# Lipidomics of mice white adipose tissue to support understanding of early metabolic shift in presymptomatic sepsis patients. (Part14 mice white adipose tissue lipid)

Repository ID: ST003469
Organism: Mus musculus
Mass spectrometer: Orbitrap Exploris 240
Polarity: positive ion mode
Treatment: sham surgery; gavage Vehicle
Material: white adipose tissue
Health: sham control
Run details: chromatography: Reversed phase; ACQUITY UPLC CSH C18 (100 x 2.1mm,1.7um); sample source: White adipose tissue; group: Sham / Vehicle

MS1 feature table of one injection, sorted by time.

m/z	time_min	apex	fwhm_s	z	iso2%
241.215	0.55	2.1e6	3	-	-
768.537	0.56	2.2e6	3	1	-
221.170	0.56	1.6e6	3	-	-
256.850	0.56	1.4e6	3	-	-
521.336	0.56	1.3e6	3	-	-
219.712	0.56	9.6e5	3	2	-
235.185	0.56	9.0e5	3	-	-
362.759	0.56	8.8e5	3	2	-
441.332	0.56	6.6e5	3	-	-
469.363	0.56	5.5e5	3	-	-
265.196	0.56	5.4e5	3	-	-
302.196	0.57	3.3e6	3	1	-
246.206	0.57	1.1e6	3	-	-
585.375	0.57	9.4e5	3	-	-
239.248	0.57	8.6e5	3	-	-
629.401	0.57	5.3e5	2	-	-
608.386	0.57	3.9e5	3	1	-
388.254	0.58	2.3e6	2	1	-
344.228	0.58	2.2e6	2	-	-
327.201	0.58	1.8e6	3	-	-
432.280	0.58	1.6e6	2	1	-
476.306	0.58	1.4e6	2	-	-
520.333	0.58	7.7e5	2	-	-
564.358	0.58	6.7e5	3	-	-
526.361	0.59	3.9e6	3	-	-
239.149	0.59	3.5e6	2	-	-
227.449	0.64	4.2e6	3	-	-
238.070	0.66	4.2e6	5	-	-
375.210	0.66	4.1e6	4	-	-
227.452	0.68	3.8e6	3	-	-
220.082	0.68	3.1e6	3	-	-
367.269	0.69	2.2e6	3	-	-
442.337	0.69	2.0e6	3	-	-
344.207	0.70	1.6e6	3	-	-
267.001	0.72	4.2e6	4	-	-
228.196	0.72	4.1e6	4	-	-
268.999	0.72	2.3e6	3	-	-
299.062	0.72	1.8e6	3	-	-
471.073	0.73	5.5e6	3	-	-
473.070	0.73	3.1e6	3	-	-
274.057	0.73	1.7e6	5	-	-
272.060	0.74	3.4e6	4	-	-
299.121	0.74	3.4e6	3	-	-
477.380	0.74	1.8e6	3	-	-
219.095	0.74	1.6e6	3	-	-
502.316	0.75	4.8e6	3	1	-
516.332	0.75	3.2e6	3	-	-
446.254	0.75	2.5e6	4	-	-
473.264	0.75	1.8e6	3	-	-
514.297	0.75	1.5e6	4	-	-
441.208	0.75	1.3e6	3	-	-
227.449	0.75	1.1e6	4	-	-
736.353	0.76	2.2e6	4	1	-
325.026	0.76	1.8e6	3	-	-
585.338	0.76	1.2e6	4	-	-
297.133	0.76	1.0e6	4	-	-
680.294	0.76	9.9e5	3	-	-
223.064	0.77	3.0e6	5	-	-
996.602	0.77	6.2e5	7	-	-
208.072	0.79	1.1e6	2	-	-
498.804	0.80	1.1e6	7	-	-
724.966	0.80	7.7e5	3	-	-
540.363	0.80	4.1e5	4	-	-
388.394	0.81	5.6e5	39	-	-
219.187	0.82	1.6e6	4	1	-
390.219	0.83	6.6e6	3	1	3
373.080	0.83	1.3e6	6	1	19
436.149	0.83	9.9e5	3	1	-
317.130	0.83	9.4e5	3	-	-
413.073	0.83	8.2e5	5	-	-
471.185	0.83	5.1e5	3	-	-
219.712	0.83	5.1e5	6	-	-
362.188	0.83	3.8e5	3	-	-
578.374	0.84	3.9e5	9	-	-
472.307	0.85	6.3e5	5	1	-
245.111	0.87	4.5e6	3	1	3
288.290	0.87	1.7e6	6	1	-
460.197	0.87	3.7e5	3	1	-
470.290	0.88	3.1e6	3	1	-
567.364	0.88	1.1e6	4	1	-
414.228	0.88	7.3e5	3	-	-
371.198	0.88	7.2e5	3	-	-
533.285	0.88	5.7e5	5	1	-
227.022	0.88	5.4e5	4	-	-
422.224	0.88	4.0e5	3	-	-
339.153	0.88	4.0e5	5	1	-
297.082	0.89	4.2e6	4	-	-
299.062	0.89	3.1e6	5	1	12
225.043	0.89	2.1e6	4	-	-
224.062	0.89	1.6e6	4	1	10
225.060	0.89	1.2e6	4	-	-
281.051	0.89	8.8e5	5	1	-
337.075	0.89	8.2e5	4	1	-
298.082	0.89	7.6e5	4	-	-
399.045	0.89	7.6e5	3	1	-
299.078	0.89	5.9e5	4	1	-
315.093	0.89	5.7e5	4	1	-
248.059	0.89	4.9e5	4	-	-
450.204	0.89	4.7e5	3	1	-
782.483	0.89	4.0e5	5	1	-
251.128	0.89	3.8e5	3	-	-
530.347	0.89	3.8e5	5	1	-
331.217	0.89	3.7e5	3	1	-
506.267	0.90	2.7e6	3	1	33
266.150	0.90	2.0e6	3	1	-
433.178	0.90	1.9e6	3	1	35
210.087	0.90	1.5e6	3	1	-
704.515	0.90	4.6e5	6	1	-
478.236	0.90	3.7e5	3	-	-
660.489	0.92	6.4e5	6	1	-
255.159	0.92	5.7e5	3	-	-
370.295	0.92	4.5e5	3	-	-
616.463	0.93	9.0e5	5	1	-
572.437	0.94	9.7e5	7	1	-
350.173	0.94	4.6e5	3	1	44
528.411	0.95	9.6e5	9	1	-
447.099	0.95	7.9e5	9	-	-
484.384	0.97	9.1e5	8	-	-
302.305	0.98	1.2e6	4	1	-
280.263	0.98	4.2e5	7	1	-
762.557	0.99	4.0e5	5	1	-
429.089	1.00	9.0e5	9	1	26
718.531	1.00	5.9e5	5	1	9
442.295	1.01	9.2e5	3	1	-
309.242	1.01	4.2e5	5	1	-
369.206	1.01	4.1e5	3	-	-
850.542	1.02	7.2e5	8	-	-
674.505	1.02	6.9e5	5	1	11
293.211	1.02	5.0e5	4	1	-
285.161	1.02	4.6e5	3	-	-
372.311	1.02	4.5e5	5	1	-
229.099	1.02	4.3e5	3	-	-
633.351	1.02	4.3e5	3	1	31
349.235	1.02	4.2e5	4	1	-
630.479	1.04	8.9e5	5	1	-
301.141	1.04	5.0e5	3	-	-
355.203	1.05	1.3e6	3	-	-
428.292	1.05	5.4e5	3	-	-
355.284	1.06	1.2e6	4	-	-
357.049	1.06	1.2e6	4	1	-
586.453	1.06	1.1e6	5	1	-
298.274	1.06	7.4e5	6	-	-
510.168	1.06	7.0e5	9	1	-
544.339	1.06	4.8e5	6	-	-
277.216	1.06	4.5e5	8	-	-
487.092	1.06	4.1e5	9	-	-
248.059	1.08	5.5e6	4	-	-
207.032	1.08	4.3e6	4	-	-
226.042	1.08	3.2e6	4	-	-
406.138	1.08	2.5e6	3	1	21
322.078	1.08	2.4e6	4	1	17
227.040	1.08	2.3e6	3	-	-
250.038	1.08	2.0e6	4	-	-
283.031	1.08	1.9e6	4	-	-
302.058	1.08	1.8e6	3	-	-
203.086	1.08	1.4e6	4	-	-
229.001	1.08	1.4e6	4	-	-
301.076	1.08	1.3e6	3	-	-
448.185	1.08	1.1e6	5	-	-
440.358	1.08	1.1e6	8	-	-
228.022	1.08	1.0e6	3	-	-
209.012	1.08	8.8e5	3	-	-
542.426	1.08	8.6e5	6	1	-
209.102	1.08	8.5e5	4	-	-
249.059	1.08	7.5e5	4	-	-
229.019	1.08	6.8e5	4	-	-
455.101	1.08	6.7e5	3	-	-
420.154	1.08	6.0e5	5	-	-
303.055	1.08	5.9e5	3	-	-
267.036	1.08	5.9e5	4	-	-
549.045	1.08	5.5e5	5	-	-
267.000	1.08	4.7e5	4	-	-
478.176	1.08	4.1e5	5	-	-
208.032	1.08	3.9e5	3	-	-
227.022	1.09	5.8e6	4	-	-
202.078	1.09	5.8e6	5	1	-
282.050	1.09	4.3e6	4	-	-
520.340	1.09	3.9e6	4	1	-
283.047	1.09	3.1e6	4	1	-
341.109	1.09	2.1e6	4	1	-
393.105	1.09	1.5e6	4	-	-
396.332	1.09	1.1e6	5	-	-
473.064	1.09	1.1e6	4	-	-
875.094	1.09	9.4e5	3	1	-
874.092	1.09	8.7e5	3	-	-
375.096	1.09	7.9e5	4	-	-
273.112	1.09	7.4e5	4	-	-
397.098	1.09	7.3e5	3	-	-
250.056	1.09	6.6e5	4	-	-
227.448	1.09	5.2e5	3	-	-
379.305	1.09	4.9e5	5	-	-
285.010	1.09	4.5e5	4	-	-
209.030	1.09	4.3e5	3	-	-
252.018	1.09	4.1e5	5	-	-
471.075	1.09	3.8e5	4	-	-
403.248	1.10	1.7e6	4	-	-
498.400	1.10	1.0e6	6	1	-
852.109	1.10	4.4e5	2	-	-
476.337	1.11	1.5e6	4	1	-
353.188	1.11	1.1e6	3	-	-
335.279	1.11	1.0e6	5	-	-
620.358	1.11	9.6e5	3	1	-
564.295	1.11	8.0e5	3	-	-
352.306	1.11	7.0e5	2	-	-
233.190	1.11	4.6e5	3	-	-
448.306	1.11	4.0e5	4	-	-
454.374	1.12	1.2e6	4	-	-
316.321	1.12	8.3e5	3	-	-
430.065	1.12	5.6e5	5	-	-
410.348	1.13	1.0e6	5	-	-
403.232	1.13	5.1e5	3	1	-
291.253	1.14	7.7e5	5	-	-
476.320	1.14	4.9e5	3	-	-
425.214	1.14	4.7e5	3	-	-
688.521	1.14	3.6e5	6	-	-
530.288	1.15	5.6e5	3	1	-
349.295	1.17	5.8e5	5	1	-
400.415	1.18	2.0e6	3	1	4
471.060	1.18	4.3e5	4	1	-
600.468	1.18	3.9e5	7	1	-
539.128	1.21	4.7e5	5	1	-
556.442	1.21	4.4e5	7	-	-
512.416	1.23	4.9e5	6	1	-
521.118	1.24	1.3e6	5	1	32
584.187	1.24	7.2e5	11	-	-
458.348	1.25	6.7e5	4	1	-
556.155	1.25	6.2e5	4	1	35
468.389	1.26	4.0e5	8	1	78
414.321	1.29	9.8e5	5	1	-
397.295	1.29	4.3e5	4	1	-
284.331	1.30	8.4e5	4	1	-
370.295	1.32	1.6e6	4	1	-
426.358	1.32	5.7e5	4	1	-
227.128	1.32	5.3e5	5	1	-
398.326	1.32	4.5e5	4	1	-
548.386	1.32	3.9e5	5	1	-
293.248	1.33	1.2e6	5	1	-
331.224	1.34	7.7e5	5	1	-
400.342	1.34	5.4e5	4	1	-
522.355	1.34	5.0e5	4	1	-
692.583	1.34	4.6e5	3	1	14
539.128	1.34	4.5e5	5	-	-
447.099	1.35	1.3e6	3	1	25
482.136	1.35	1.3e6	3	1	28
277.216	1.35	1.1e6	6	1	-
496.340	1.36	2.3e6	5	1	5
224.128	1.36	8.8e5	38	-	-
309.242	1.38	3.1e6	7	1	-
494.137	1.38	1.5e6	3	-	-
415.036	1.38	1.2e6	5	1	-
487.034	1.38	1.0e6	3	-	-
431.068	1.40	5.3e6	3	1	25
466.105	1.40	2.4e6	3	1	-
286.311	1.40	5.9e5	3	-	-
357.050	1.40	5.0e5	5	1	21
382.332	1.40	4.8e5	5	-	-
487.110	1.43	6.4e6	6	1	-
375.095	1.43	5.4e6	4	-	-
341.109	1.43	4.5e6	5	1	-
322.077	1.43	4.3e6	5	-	-
283.030	1.43	4.2e6	4	-	-
494.173	1.43	4.2e6	6	1	-
226.042	1.43	4.1e6	4	-	-
250.038	1.43	3.6e6	4	-	-
227.040	1.43	3.6e6	5	-	-
229.001	1.43	3.3e6	5	-	-
524.202	1.43	3.2e6	6	-	-
241.074	1.43	2.7e6	5	-	-
285.010	1.43	2.5e6	4	-	-
462.147	1.43	2.5e6	5	-	-
267.000	1.43	1.8e6	5	-	-
209.012	1.43	1.7e6	5	-	-
228.022	1.43	1.6e6	4	-	-
547.083	1.43	1.4e6	3	-	-
552.195	1.43	9.7e5	6	-	-
203.086	1.44	5.6e6	4	-	-
548.301	1.44	2.3e6	4	-	-
227.450	1.44	1.6e6	5	-	-
528.393	1.44	1.3e6	4	-	-
489.127	1.44	1.2e6	5	-	-
623.065	1.44	1.0e6	6	-	-
604.363	1.45	5.5e6	5	1	-
531.274	1.45	2.9e6	5	1	-
359.029	1.45	1.1e6	5	-	-
524.165	1.45	1.0e6	6	-	-
516.042	1.45	9.3e5	5	-	-
523.205	1.46	4.2e6	6	-	-
256.300	1.46	1.9e6	3	-	-
496.171	1.46	9.4e5	6	-	-
525.203	1.48	8.9e5	7	-	-
487.353	1.49	1.2e6	3	-	-
241.100	1.50	5.1e5	19	-	-
482.405	1.50	3.7e5	11	-	-
846.452	1.51	5.6e5	3	1	44
387.205	1.51	5.5e5	3	-	-
389.112	1.51	4.2e5	14	-	-
363.310	1.53	5.8e5	3	-	-
686.574	1.53	5.6e5	2	-	-
432.068	1.53	5.5e5	5	-	-
380.337	1.53	5.0e5	4	-	-
433.065	1.53	4.5e5	3	-	-
505.087	1.54	4.4e6	4	1	32
568.155	1.54	3.1e6	4	1	31
561.053	1.54	1.1e6	3	1	36
545.079	1.54	8.5e5	3	1	-
582.171	1.54	6.9e5	3	1	19
344.352	1.54	3.9e5	3	-	-
412.379	1.56	9.6e5	4	1	-
319.284	1.57	5.7e5	3	1	-
373.081	1.58	2.9e6	4	1	19
558.134	1.58	1.2e6	5	1	33
654.332	1.59	2.7e6	4	1	7
710.395	1.59	1.5e6	4	1	-
637.305	1.59	9.7e5	3	1	-
596.137	1.59	7.6e5	5	-	-
682.363	1.59	5.8e5	3	1	-
597.135	1.59	5.7e5	9	1	-
388.394	1.59	5.1e5	30	1	-
595.137	1.67	1.3e6	8	-	-
613.147	1.67	9.2e5	4	1	43
532.421	1.68	4.3e5	5	1	-
441.321	1.69	4.7e5	4	1	-
568.155	1.72	3.3e6	4	1	34
545.079	1.72	4.3e5	7	1	37
523.097	1.74	5.3e6	6	1	33
505.087	1.74	5.2e6	4	1	31
540.124	1.74	4.6e6	4	1	30
429.089	1.74	1.2e6	9	-	-
561.053	1.74	7.3e5	5	1	39
582.171	1.74	4.8e5	4	1	-
462.313	1.76	4.9e5	4	1	-
355.070	1.79	3.2e6	7	1	17
446.121	1.79	2.7e6	8	-	-
613.147	1.79	8.8e5	5	1	39
448.118	1.79	5.2e5	8	-	-
430.089	1.79	4.6e5	9	-	-
464.410	1.81	9.3e5	4	1	-
373.080	1.83	1.3e6	5	1	19
556.155	1.83	1.3e6	5	1	25
521.118	1.84	3.1e6	4	1	27
382.368	1.84	3.1e6	4	1	4
561.110	1.84	4.0e5	5	-	-
300.290	1.85	7.5e5	4	1	-
632.174	1.87	7.2e5	5	1	16
686.237	1.87	4.5e5	5	-	-
598.201	1.87	4.1e5	5	1	29
584.188	1.88	1.6e6	4	1	30
630.174	1.88	1.5e6	6	-	-
658.206	1.88	1.1e6	4	1	47
631.174	1.88	1.0e6	5	-	-
540.124	1.89	4.4e6	3	1	33
568.155	1.89	3.8e6	5	1	31
505.087	1.89	3.8e6	5	1	31
582.171	1.89	1.1e6	3	1	-
503.108	1.89	4.0e5	7	1	-
561.053	1.90	7.7e5	4	-	-
524.371	1.93	2.2e6	5	1	6
387.311	1.94	5.3e5	4	1	-
427.303	1.94	3.9e5	5	1	-
545.079	1.98	8.6e5	3	-	-
525.095	1.99	2.9e6	3	-	-
577.104	2.01	6.6e6	8	-	-
569.193	2.01	3.0e6	6	-	-
227.448	2.02	2.9e6	5	-	-
226.042	2.02	2.7e6	6	-	-
268.978	2.03	5.5e6	5	-	-
298.347	2.03	5.0e6	5	-	-
568.192	2.03	4.8e6	8	-	-
267.000	2.03	3.3e6	6	-	-
429.089	2.03	3.3e6	6	-	-
227.040	2.03	2.9e6	4	-	-
250.038	2.03	2.3e6	5	-	-
229.001	2.03	1.9e6	6	-	-
248.059	2.04	4.9e6	6	-	-
207.033	2.04	4.2e6	5	-	-
536.166	2.04	3.1e6	5	-	-
581.189	2.04	2.7e6	6	-	-
578.103	2.04	2.3e6	8	-	-
341.054	2.04	1.9e6	6	-	-
598.187	2.04	1.7e6	7	-	-
587.203	2.07	1.2e6	3	-	-
579.104	2.08	1.9e6	7	-	-
523.097	2.11	3.5e6	4	1	27
540.123	2.11	3.0e6	7	1	-
614.143	2.12	5.2e6	6	1	45
597.116	2.12	3.4e6	5	1	33
568.157	2.12	1.1e6	3	1	-
642.174	2.12	6.9e5	3	-	-
480.157	2.13	1.5e6	8	-	-
508.188	2.14	3.8e5	3	-	-
892.440	2.15	9.1e5	3	-	-
690.141	2.16	1.8e6	3	1	37
632.150	2.16	8.3e5	6	-	-
580.106	2.16	7.1e5	6	-	-
481.158	2.16	5.7e5	10	-	-
780.191	2.16	4.3e5	3	-	-
706.507	2.17	8.4e5	6	-	-
371.240	2.17	5.2e5	6	-	-
897.395	2.17	4.7e5	5	-	-
515.161	2.17	3.8e5	6	-	-
